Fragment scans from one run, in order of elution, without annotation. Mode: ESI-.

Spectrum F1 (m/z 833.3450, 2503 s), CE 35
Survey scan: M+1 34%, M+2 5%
strong (>30%): 415.1686 653.4622 656.4050 657.2675 671.0962 815.3170
medium (5-30%): 373.0942 417.4181 447.0916 485.0616 487.3488 517.6722 583.0941 636.0446 655.6647 703.3088 710.2791 716.4889 727.0534 742.3560 743.1599 753.5034 783.9105 788.5214 789.3350 801.4272 803.2774 814.3057

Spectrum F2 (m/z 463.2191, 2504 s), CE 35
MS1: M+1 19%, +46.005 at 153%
strong (>30%): 148.9215 191.0774 293.0586 301.1148 331.2625 375.1420 416.3095 417.2326
medium (5-30%): 161.0902 178.9999 197.9579 213.1173 233.0732 234.2713 235.1928 251.0200 283.0890 294.1115 300.2114 310.9217 330.3799 367.1479 368.1624 419.1348 445.0693
weak (<5%): 313.1678 343.1992 444.4247

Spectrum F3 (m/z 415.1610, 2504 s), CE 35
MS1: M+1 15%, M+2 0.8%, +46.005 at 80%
strong (>30%): 148.9072 372.3397 397.2419 398.2013
medium (5-30%): 132.0493 142.9183 150.0886 153.0063 191.2363 220.9735 271.3283 294.3153 314.8732 316.0774 358.1469 371.1465
weak (<5%): 130.9157 161.8976 179.1524 220.2402 222.0335 236.2718 251.1277 252.1773 255.0888 263.9514 298.1629 307.9208

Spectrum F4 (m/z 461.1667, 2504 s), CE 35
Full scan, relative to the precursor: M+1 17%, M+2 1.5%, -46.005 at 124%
strong (>30%): 416.1794
medium (5-30%): 191.0932 293.1475 294.2437 300.0772 330.1003 367.2482 368.2698
weak (<5%): 150.0581 161.0500 191.9491 211.8819 220.9314 232.9487 234.1870 235.1763 235.9883 250.8863 311.0367 311.9208 328.9564 373.2972 374.2284 418.4569 443.2259 444.2280 447.2419

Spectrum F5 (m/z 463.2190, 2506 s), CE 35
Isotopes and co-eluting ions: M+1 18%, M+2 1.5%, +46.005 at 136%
strong (>30%): 149.0794 161.0289 191.1406 283.1736 293.0735 301.1285 331.2346 375.1561 416.1498 417.2573
medium (5-30%): 143.0546 149.8857 179.1705 212.9468 220.8740 222.1583 233.1271 250.1089 251.0866 294.1629 303.0740 311.0587 313.3750 330.3499 367.2118 368.1723 415.3356 445.3030

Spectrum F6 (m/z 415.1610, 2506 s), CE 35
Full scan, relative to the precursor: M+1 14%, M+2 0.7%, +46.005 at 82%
strong (>30%): 149.0620 371.1879 372.2265 397.2278 398.2993
medium (5-30%): 130.9866 143.0807 150.0642 152.9791 161.1233 190.9674 209.1271 220.8606 283.2639 294.1851 298.2397 311.2946 395.8670
weak (<5%): 152.0251 154.0492 191.9736 207.0855 223.0558 235.2236 252.1361 381.1154 399.2589 400.1460

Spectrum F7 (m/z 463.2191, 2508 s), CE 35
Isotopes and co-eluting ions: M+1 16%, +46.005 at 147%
strong (>30%): 148.8974 191.1215 250.9562 283.0708 301.1652 331.1523 375.2167 416.2256 417.1908
medium (5-30%): 142.9776 150.0269 161.0239 179.1147 213.1331 220.9629 233.0511 293.1625 294.1419 299.9507 303.1330 311.0269 312.0516 330.2649 367.3447 368.3394 415.5102 444.1311 445.3064

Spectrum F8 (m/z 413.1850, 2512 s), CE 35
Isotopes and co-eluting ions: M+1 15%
strong (>30%): 395.1755
weak (<5%): 293.1029 379.2841 397.2237

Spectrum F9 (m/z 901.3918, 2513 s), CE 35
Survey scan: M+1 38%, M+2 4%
strong (>30%): 439.2748 725.3813 815.1636 857.1893 883.2830
medium (5-30%): 335.1334 399.0734 417.3173 447.2109 461.2823 485.2849 529.2067 563.1364 603.4567 619.6974 683.4633 717.3753 739.3280 769.3738 779.2650 780.5276 793.4383 811.5599 821.3688 841.3961 864.4071 865.3923 882.3428

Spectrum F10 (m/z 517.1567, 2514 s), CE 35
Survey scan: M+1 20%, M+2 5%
strong (>30%): 164.0373 179.0282
medium (5-30%): 337.1924 341.0824 354.0950 399.2012 417.2171 459.1238 499.1866
weak (<5%): 175.0301 193.0731 216.9984 319.1545 353.1135 355.1613 385.3750 457.2385 471.3386 473.1017

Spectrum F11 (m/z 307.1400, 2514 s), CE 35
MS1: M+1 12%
strong (>30%): 145.0155
medium (5-30%): 98.9828 187.2047
weak (<5%): 101.0514 112.9815 118.9844 127.1029 129.1277 130.9479 143.0848

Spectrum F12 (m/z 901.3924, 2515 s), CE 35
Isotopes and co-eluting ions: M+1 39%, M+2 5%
strong (>30%): 439.2816 563.0847 725.3024 857.5120 883.5225
medium (5-30%): 365.6602 379.2433 446.9825 461.2848 567.2253 681.2512 691.0842 723.3160 739.3204 767.5602 769.1261 777.6736 778.4783 779.7352 783.5217 793.4983 800.5614 846.3994 856.0886 864.4346 870.9273 879.6258 882.7993

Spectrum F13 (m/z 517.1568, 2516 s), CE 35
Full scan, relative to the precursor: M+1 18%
strong (>30%): 164.1771 179.1320
medium (5-30%): 337.1917 341.2057 354.2271 399.1713 417.1638 459.2146 471.2305 499.2249
weak (<5%): 175.0654 193.2306 217.1088 277.1708 319.1080 353.0814 355.3108 473.3038

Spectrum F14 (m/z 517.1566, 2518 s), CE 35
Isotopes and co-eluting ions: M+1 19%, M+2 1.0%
strong (>30%): 164.0276 179.0271
medium (5-30%): 337.2098 341.2224 354.1687 399.2357 417.2749 459.1505 471.2031 499.2847
weak (<5%): 175.1030 192.9623 217.0114 277.0046 318.9836 323.1231 353.1987 355.2156 385.2982 473.1127

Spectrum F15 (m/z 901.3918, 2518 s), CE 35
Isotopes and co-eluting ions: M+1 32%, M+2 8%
strong (>30%): 439.2474 563.0654 725.4397 779.2578 857.4017 883.3345
medium (5-30%): 414.0427 447.1719 477.3427 577.2413 596.5455 628.5106 669.2651 703.7101 727.0878 737.9410 770.2142 777.4269 778.2483 780.0784 799.2628 803.2324 819.7653 845.4683 864.7535 871.3524 879.2134 882.3383

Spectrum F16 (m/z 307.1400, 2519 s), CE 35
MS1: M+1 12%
strong (>30%): 145.0044
medium (5-30%): 187.1428
weak (<5%): 99.0663 100.9806 113.0016 118.9546 142.9704 161.0326 178.8684 199.0178 289.2517

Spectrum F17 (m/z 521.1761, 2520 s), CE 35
strong (>30%): 361.2232
weak (<5%): 229.0410 439.2289 477.2458

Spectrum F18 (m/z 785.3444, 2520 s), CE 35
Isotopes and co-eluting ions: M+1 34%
strong (>30%): 609.1387 741.3516 767.2946
medium (5-30%): 284.9932 327.2379 447.2415 564.2887 623.2308 662.2164 699.2949 737.3345 769.2674
weak (<5%): 299.1064 300.2264 347.0255 477.0324 485.0410 543.2685 560.2270 565.0947 587.7897 595.4394 603.5399 611.3380 618.2275 631.5050 667.1985 677.5143

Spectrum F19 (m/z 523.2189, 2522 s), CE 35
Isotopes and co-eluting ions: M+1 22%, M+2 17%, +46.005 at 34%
strong (>30%): 361.2458
weak (<5%): 229.1928 403.2523 477.2207

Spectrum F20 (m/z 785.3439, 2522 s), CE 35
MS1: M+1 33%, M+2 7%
strong (>30%): 741.2554
medium (5-30%): 447.1788 564.1451 605.2087 609.1935 623.1653 662.2063 695.2938 725.4654 767.1935
weak (<5%): 285.0562 298.9923 357.2623 512.3445 526.5719 561.3953 629.5184 634.8779 637.4970 641.6202 669.5697 697.5362 698.2497 699.3377 713.3391 737.0467 753.0464 768.5978

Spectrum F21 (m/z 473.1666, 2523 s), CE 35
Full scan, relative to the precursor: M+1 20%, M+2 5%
strong (>30%): 268.0661 269.1587
medium (5-30%): 311.1999 413.1632 455.2590
weak (<5%): 157.0994 161.1595 175.0445 270.1275 283.2258 293.3297 297.1876 341.1730 355.3633 393.2946 411.1645 427.2148 429.2329 437.3466

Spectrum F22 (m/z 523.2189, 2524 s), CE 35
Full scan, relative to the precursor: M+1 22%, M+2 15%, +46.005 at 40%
strong (>30%): 361.2041
weak (<5%): 229.1798 477.1957

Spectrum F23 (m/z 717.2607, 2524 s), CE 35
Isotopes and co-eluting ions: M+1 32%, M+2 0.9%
strong (>30%): 541.2889 598.9520 673.4246 698.4094 699.2969
medium (5-30%): 371.2314 376.9886 399.3906 417.1855 449.3431 463.1711 492.7045 498.1429 507.2089 511.4728 537.4434 540.3256 552.0394 553.4828 555.0633 562.1721 611.3771 615.2308 637.4429 655.7471 663.6298 672.5131 700.8385

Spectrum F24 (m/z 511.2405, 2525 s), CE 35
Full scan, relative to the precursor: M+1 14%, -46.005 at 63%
strong (>30%): 465.3387 492.5804 493.3840
medium (5-30%): 284.9086 349.2543 379.3611 449.2104 467.0962
weak (<5%): 263.0129 317.1255 331.3379 335.3400 337.1918 347.3255 348.1160 361.3839 393.1699 399.4410 407.0934 418.0814 419.1456 422.2394 425.1717 451.3401 469.3718 474.4424 475.2499 481.4367

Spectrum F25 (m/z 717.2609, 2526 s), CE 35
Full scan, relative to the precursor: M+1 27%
strong (>30%): 698.2705 699.4341
medium (5-30%): 228.9093 377.4478 392.1027 417.2371 430.1034 447.3801 490.5022 491.3371 498.2424 511.1595 533.2878 536.6202 537.3785 538.4290 539.3175 540.2618 541.3522 555.1246 627.4615 629.3754 657.4434 669.6063 672.7664 673.3776 680.9683 685.1550

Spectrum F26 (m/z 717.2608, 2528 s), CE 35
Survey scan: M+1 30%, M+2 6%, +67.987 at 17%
strong (>30%): 698.5188 699.5208
medium (5-30%): 257.1070 325.0102 357.3263 371.1028 378.3861 417.2300 465.2710 492.4379 521.3826 523.2275 525.1433 535.3344 537.4135 539.7185 554.3536 555.3483 561.8386 569.0959 593.3441 594.3472 610.9707 672.8528 673.4964 680.3159 681.1767
weak (<5%): 597.3461

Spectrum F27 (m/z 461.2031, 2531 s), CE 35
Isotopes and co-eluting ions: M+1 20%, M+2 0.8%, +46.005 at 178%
strong (>30%): 235.1274 293.1689 329.1888 367.2022
medium (5-30%): 143.0637 148.9922 160.8801 191.1449 233.0798 311.1673 415.2675 417.2599 443.2146
weak (<5%): 136.9296 145.0623 155.0353 179.0322 220.8224 223.2219 250.7476 262.2584 267.0734 268.9815 281.3236 323.2659 339.1978 418.4936 446.3159

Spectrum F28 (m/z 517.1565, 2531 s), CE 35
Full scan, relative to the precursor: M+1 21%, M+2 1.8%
strong (>30%): 399.2401 400.2515 473.2200 474.1582 500.2263
medium (5-30%): 417.1714 418.3290 459.2161 460.2510 499.2798

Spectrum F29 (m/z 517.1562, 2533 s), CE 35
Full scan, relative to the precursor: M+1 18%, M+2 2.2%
strong (>30%): 399.2245 400.2064 473.2126 474.2003 499.2193 500.2654
medium (5-30%): 417.2073 418.2910 459.1995 460.2599
weak (<5%): 267.1145

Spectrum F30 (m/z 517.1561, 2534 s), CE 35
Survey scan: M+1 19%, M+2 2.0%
strong (>30%): 399.1926 400.2286 473.2580 474.2006 499.2126 500.1538
medium (5-30%): 417.1678 418.2558 459.2378 460.2825
weak (<5%): 285.1646

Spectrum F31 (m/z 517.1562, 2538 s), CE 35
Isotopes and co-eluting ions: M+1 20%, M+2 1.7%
strong (>30%): 399.1639 473.1697 499.2123
medium (5-30%): 417.1700 459.2173
weak (<5%): 285.1600

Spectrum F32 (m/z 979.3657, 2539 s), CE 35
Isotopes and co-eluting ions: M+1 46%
strong (>30%): 517.1664 615.3173 829.1983 903.4095 935.2078
medium (5-30%): 300.3185 350.0298 449.3116 457.3632 466.3300 471.1536 515.9838 601.2480 622.3977 636.2134 641.5248 717.3622 767.2333 799.3916 803.2459 830.4843 859.5080 919.8566 931.6400 961.3849

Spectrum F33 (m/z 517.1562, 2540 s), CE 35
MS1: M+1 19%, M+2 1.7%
strong (>30%): 399.2110 473.1063 499.2010
medium (5-30%): 417.2160 459.2349

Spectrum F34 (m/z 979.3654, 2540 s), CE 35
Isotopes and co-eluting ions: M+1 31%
strong (>30%): 307.1642 516.1435 516.9553 641.5421 655.1957 684.1599 715.2621 817.3885 943.5303 961.2495
medium (5-30%): 349.4049 417.1433 458.7240 498.2105 514.2702 515.2574 535.0491 541.3448 555.4542 585.2234 609.1943 773.3042 855.1494 858.2299 935.4479 936.4535 946.9790

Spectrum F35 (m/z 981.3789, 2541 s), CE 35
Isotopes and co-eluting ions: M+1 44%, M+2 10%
strong (>30%): 518.4766 805.4227 833.0950 963.3247
medium (5-30%): 515.8923 516.6056 591.3815 643.6976 683.1849 709.2531 739.2348 741.0378 801.3649 817.5084 825.2250 831.1970 918.9705 936.4482 937.4225 961.8815

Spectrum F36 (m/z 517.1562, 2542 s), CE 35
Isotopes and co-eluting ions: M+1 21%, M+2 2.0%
strong (>30%): 399.1593 473.1733 499.1967
medium (5-30%): 417.1627 459.2585

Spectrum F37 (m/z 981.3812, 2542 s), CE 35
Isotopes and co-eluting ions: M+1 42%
strong (>30%): 653.4487 805.5723 843.5507 858.2745 915.7063 963.4324
medium (5-30%): 388.4698 419.2285 517.3120 519.2242 523.4049 595.0449 707.7483 779.4595 801.4287 875.4252 921.5399 937.3644

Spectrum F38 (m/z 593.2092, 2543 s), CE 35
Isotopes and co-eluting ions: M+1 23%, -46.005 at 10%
strong (>30%): 417.2919 549.2498
medium (5-30%): 399.3990 455.2181 461.1690 473.2161 523.2249 575.3426
weak (<5%): 299.3211 311.2474 365.3483 383.3674 389.3457 413.2472 447.5240 457.2073 472.0797 485.4246 498.8420 505.2897 515.3263 519.3943 531.5520 533.3495 546.5784 547.2447 550.1094 551.3112

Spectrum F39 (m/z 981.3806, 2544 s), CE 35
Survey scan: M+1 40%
strong (>30%): 517.2462 805.4606 845.2349
medium (5-30%): 315.1770 353.2489 455.3944 515.9070 579.8109 643.5679 755.4880 858.5918 861.5442 919.5554 937.0818 959.2817 966.3900

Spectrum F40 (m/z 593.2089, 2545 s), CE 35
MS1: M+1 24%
strong (>30%): 549.3315
medium (5-30%): 417.3370 455.3182 473.2255 503.2449 523.1821 547.1596 575.4529
weak (<5%): 283.1027 299.0579 311.1650 341.2371 353.2638 383.1857 399.2769 419.5038 431.1215 453.1953 461.2231 472.1908 475.1433 509.1097 515.5357 531.3766 533.3945 550.4440 557.0806 574.5667

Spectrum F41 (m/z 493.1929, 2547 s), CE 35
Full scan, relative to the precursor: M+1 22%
strong (>30%): 199.1562
medium (5-30%): 155.1706 293.1443 403.1651 449.1999
weak (<5%): 331.2386 361.2318 406.7551 433.2476 457.2330 475.2574

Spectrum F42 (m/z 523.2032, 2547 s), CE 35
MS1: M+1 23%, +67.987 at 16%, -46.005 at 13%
strong (>30%): 199.1565 361.0892
medium (5-30%): 155.1489 271.0959 301.1287
weak (<5%): 229.1672 241.1257 331.2641 343.2599 391.3099 403.3383 463.2353 477.1274 479.2410 481.3237 504.7574 505.4276

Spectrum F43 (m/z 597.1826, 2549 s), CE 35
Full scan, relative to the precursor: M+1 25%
strong (>30%): 357.1843 387.2049 477.1451
medium (5-30%): 417.1519 459.2116 489.2880 507.2285 579.1680
weak (<5%): 315.2328 369.2549 399.2343 429.2535 441.2356 447.3129 465.4221 471.1314 561.1696

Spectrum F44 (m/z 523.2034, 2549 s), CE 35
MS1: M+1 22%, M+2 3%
strong (>30%): 199.1648 361.1776
medium (5-30%): 155.0748 241.1258 301.2275
weak (<5%): 229.2053 270.9824 343.1492 391.2578 403.1997 477.1541 479.2324 481.2075 487.3135 505.3155

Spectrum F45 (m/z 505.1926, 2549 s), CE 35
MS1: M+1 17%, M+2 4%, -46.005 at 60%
strong (>30%): 459.3246 487.1029
medium (5-30%): 192.0319 193.2287 262.8914 263.9452 325.2561 343.3551 412.9503 469.3762 490.2086
weak (<5%): 161.0922 237.2393 291.1371 297.9359 300.3643 301.2264 307.2943 313.2471 327.1313 380.1057 381.1190 389.3872 390.2458 417.4722 425.2210 483.1441 485.2797

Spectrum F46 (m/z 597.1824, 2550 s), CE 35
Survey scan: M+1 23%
strong (>30%): 357.1743 387.1293 477.1907
medium (5-30%): 417.2083 459.1367 489.3065 507.2448 579.2566
weak (<5%): 315.1339 369.2468 399.1520 429.1537 441.1277 471.3442 561.2944

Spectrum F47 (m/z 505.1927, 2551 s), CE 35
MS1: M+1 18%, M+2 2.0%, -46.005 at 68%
strong (>30%): 459.2541
medium (5-30%): 325.2191 487.2601 490.0952
weak (<5%): 193.0511 194.1613 263.1157 299.2302 300.1465 301.2125 342.3041 343.2853 388.6742 416.2566 425.3640 469.1966 486.4736

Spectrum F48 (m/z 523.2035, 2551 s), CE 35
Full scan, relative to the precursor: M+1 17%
strong (>30%): 199.0970 361.1479
medium (5-30%): 155.1522 241.2231 271.1121 301.0958
weak (<5%): 343.2758 391.2810 463.3107 477.2681 479.3652 505.4231

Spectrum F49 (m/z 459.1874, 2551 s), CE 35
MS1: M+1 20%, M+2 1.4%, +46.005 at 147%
strong (>30%): 327.2123
medium (5-30%): 148.9738 161.0235 191.0492 233.0777 293.1114
weak (<5%): 131.0324 143.0739 220.7822 251.0901 311.0477 315.2731 369.1277 399.2802 415.2152 423.1966 429.2584 441.2995

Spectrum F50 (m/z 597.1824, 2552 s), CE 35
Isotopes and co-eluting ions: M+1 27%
strong (>30%): 357.2295 387.1809 477.1166
medium (5-30%): 417.1917 459.1733 489.1191 507.2020 579.2493
weak (<5%): 315.2269 369.1810 399.1463 429.3291 441.1438 471.2997 561.1384

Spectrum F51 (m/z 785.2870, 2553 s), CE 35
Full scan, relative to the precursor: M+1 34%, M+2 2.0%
strong (>30%): 563.0333 564.2607 609.2854 661.2295 662.2852 767.3279
medium (5-30%): 285.2175 447.2872 457.2690 465.5283 469.3598 494.2213 537.5256 541.3769 569.5283 587.3193 591.3298 623.0676 641.6611 652.9357 664.5187 709.2818 713.2930 735.4716 739.1718 741.2776 749.5783 766.4494

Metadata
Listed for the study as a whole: Petroselinum crispum, blank sample
MS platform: LTQ-FT (Thermo Fisher Scientific)
This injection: treatment: greenhouse grown, 34S labeled; organism: Petroselinum crispum; cultivar: Paramount; tissue: shoot
Study: LC-MS analysis of parsley
Accession: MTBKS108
